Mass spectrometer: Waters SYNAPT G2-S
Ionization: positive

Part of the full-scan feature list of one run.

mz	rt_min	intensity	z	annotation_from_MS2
241.069	1.84	3.2e3	-
299.110	1.84	3.0e3	-
234.076	1.84	2.8e3	-
193.098	1.84	2.8e3	-
222.113	1.84	2.8e3	-
313.134	1.84	2.6e3	-
140.070	1.84	2.6e3	-
125.071	1.84	2.5e3	-
250.107	1.84	2.4e3	-
182.118	1.84	2.3e3	-
204.102	1.84	2.3e3	-
292.118	1.84	2.3e3	-
209.093	1.84	2.3e3	-
393.171	1.84	2.2e3	-
370.049	1.84	2.2e3	-
220.061	1.84	2.2e3	-
188.071	1.92	7.0e5	-
146.061	1.92	3.1e5	-
118.066	1.92	8.1e4	-
205.097	1.92	6.6e4	-
207.111	1.92	6.2e4	-
211.058	1.92	4.6e4	-
275.110	1.92	3.5e4	-
195.113	1.92	2.3e4	-
281.113	1.92	2.0e4	-
132.081	1.92	1.6e4	-
314.159	1.92	1.4e4	-
126.092	1.92	1.3e4	-
247.129	1.92	1.2e4	1
235.108	1.92	1.2e4	-
360.201	1.92	1.0e4	-
130.050	1.92	9.7e3	-
344.207	1.92	9.6e3	-
255.134	1.92	8.7e3	-
224.128	1.92	7.1e3	-
160.076	1.92	6.5e3	-
150.055	1.92	5.3e3	-
116.071	1.92	4.8e3	-
367.099	1.92	3.8e3	-
206.081	1.92	3.6e3	-
252.085	1.92	3.6e3	-
178.123	1.92	3.4e3	-
289.088	1.92	3.2e3	-
152.071	1.92	3.1e3	-
225.124	1.92	2.9e3	-
383.095	1.92	2.8e3	-
312.181	1.92	2.6e3	-
198.112	1.92	2.5e3	-
199.095	1.92	2.5e3	-
241.119	1.92	2.4e3	-
212.090	1.92	2.3e3	-
151.039	1.98	1.2e5	-
190.050	1.98	8.8e4	-
333.115	1.98	7.1e4	-
319.136	1.98	6.8e4	-
309.142	1.98	6.1e4	-
385.146	1.98	5.7e4	1
162.056	1.98	4.5e4	-
121.029	1.98	4.1e4	-
295.128	1.98	3.3e4	-
136.062	1.98	2.1e4	-
166.087	1.98	2.0e4	-
172.039	1.98	1.8e4	-
317.120	1.98	1.6e4	-
123.044	1.98	1.3e4	-
213.124	1.98	1.1e4	-
281.149	1.98	9.7e3	-
134.061	1.98	8.9e3	-
176.071	1.98	7.9e3	-
194.081	1.98	7.0e3	-
127.039	1.98	7.0e3	-
134.097	1.98	5.8e3	-
387.160	1.98	5.0e3	-
164.071	1.98	4.5e3	-
371.094	1.98	4.4e3	-
258.077	1.98	4.4e3	-
197.093	1.98	4.2e3	-
238.107	1.98	4.0e3	-
240.085	1.98	3.9e3	-
215.089	1.98	3.9e3	-
163.040	1.98	3.6e3	-
177.103	1.98	3.3e3	-
252.123	1.98	3.2e3	-
227.139	1.98	3.2e3	-
366.119	1.98	3.1e3	-
411.125	1.98	3.1e3	-
236.092	1.98	3.1e3	-
251.102	1.98	2.9e3	-
439.121	1.98	2.5e3	-
335.119	1.98	2.5e3	-
437.105	1.98	2.2e3	-
223.058	1.98	2.2e3	-
318.191	2.04	8.1e4	-
346.222	2.04	2.1e4	1
147.044	2.04	2.1e4	-
209.129	2.04	1.1e4	-
165.055	2.04	8.3e3	-
427.157	2.04	6.7e3	-
261.124	2.04	6.6e3	-
241.105	2.04	5.5e3	-
193.049	2.04	4.6e3	-
425.141	2.04	4.6e3	1
153.055	2.04	4.5e3	-
403.157	2.04	4.1e3	-
232.097	2.04	3.3e3	-
274.111	2.04	3.2e3	-
167.070	2.04	3.0e3	-
377.085	2.04	3.0e3	-
357.115	2.04	2.9e3	-
119.050	2.04	2.6e3	-
377.143	2.13	2.5e5	-
395.095	2.13	1.6e5	1
219.063	2.13	4.1e4	-
137.060	2.13	1.5e4	-
197.129	2.13	1.2e4	-
179.071	2.13	1.2e4	-
199.023	2.13	1.1e4	-
401.141	2.13	1.1e4	-
425.105	2.13	6.6e3	-
342.190	2.13	6.5e3	-
225.073	2.13	6.4e3	-
409.109	2.13	6.4e3	-
197.080	2.13	5.6e3	-
263.102	2.13	5.5e3	-
272.093	2.13	5.5e3	-
149.060	2.13	5.3e3	-
229.105	2.13	4.4e3	-
379.099	2.13	4.0e3	-
325.126	2.13	4.0e3	-
207.101	2.13	3.8e3	-
192.066	2.13	3.6e3	-
285.131	2.13	3.6e3	-
343.137	2.13	3.6e3	-
181.086	2.13	3.1e3	-
249.074	2.13	3.1e3	-
313.125	2.13	3.1e3	-
443.152	2.13	2.6e3	-
233.079	2.13	2.4e3	-
175.087	2.13	2.3e3	-
163.076	2.13	2.3e3	-
211.095	2.13	2.2e3	-
266.139	2.19	7.7e4	-
330.191	2.19	5.4e4	-
399.126	2.19	5.2e4	-
243.134	2.19	2.2e4	-
383.131	2.19	1.8e4	1
439.157	2.19	1.6e4	-
397.108	2.19	1.4e4	-
407.095	2.19	1.2e4	-
423.162	2.19	9.2e3	-
207.065	2.19	8.5e3	-
423.125	2.19	8.2e3	-
351.068	2.19	6.5e3	-
393.079	2.19	5.8e3	-
340.102	2.19	4.8e3	-
311.146	2.19	3.7e3	-
227.126	2.19	3.6e3	-
309.132	2.19	3.5e3	-
133.102	2.19	3.0e3	-
276.085	2.19	2.9e3	-
235.059	2.19	2.9e3	-
359.133	2.19	2.6e3	-
322.130	2.19	2.3e3	-
130.051	2.27	1.2e6	-
265.117	2.27	7.0e5	-	C13H16N2O4 [M+H]+
248.092	2.27	2.0e5	-
136.076	2.27	1.6e5	-
129.066	2.27	1.4e5	-
247.108	2.27	1.2e5	-
118.066	2.27	1.1e5	1
147.077	2.27	7.7e4	-
105.034	2.27	4.2e4	-
220.097	2.27	2.5e4	-
284.092	2.27	1.2e4	-
300.181	2.27	9.8e3	-
180.066	2.27	5.2e3	-
283.115	2.33	8.9e4	-
425.177	2.33	1.3e4	-
391.099	2.33	1.1e4	-
267.121	2.33	6.7e3	-
353.083	2.33	6.2e3	-
467.187	2.33	5.8e3	-
395.130	2.33	5.2e3	-
254.100	2.33	4.8e3	-
301.117	2.33	4.3e3	-
105.071	2.33	4.1e3	-
326.196	2.33	3.9e3	-
145.029	2.33	3.9e3	-
181.097	2.33	3.4e3	-
113.987	2.33	3.2e3	-
385.110	2.33	2.5e3	-
239.089	2.41	1.7e4	1
130.066	2.41	1.6e4	-
231.063	2.41	1.4e4	-
177.055	2.41	1.0e4	1
316.212	2.41	7.7e3	-
139.076	2.41	6.1e3	-
274.069	2.41	5.8e3	-
195.064	2.41	4.7e3	-
263.090	2.41	4.5e3	-
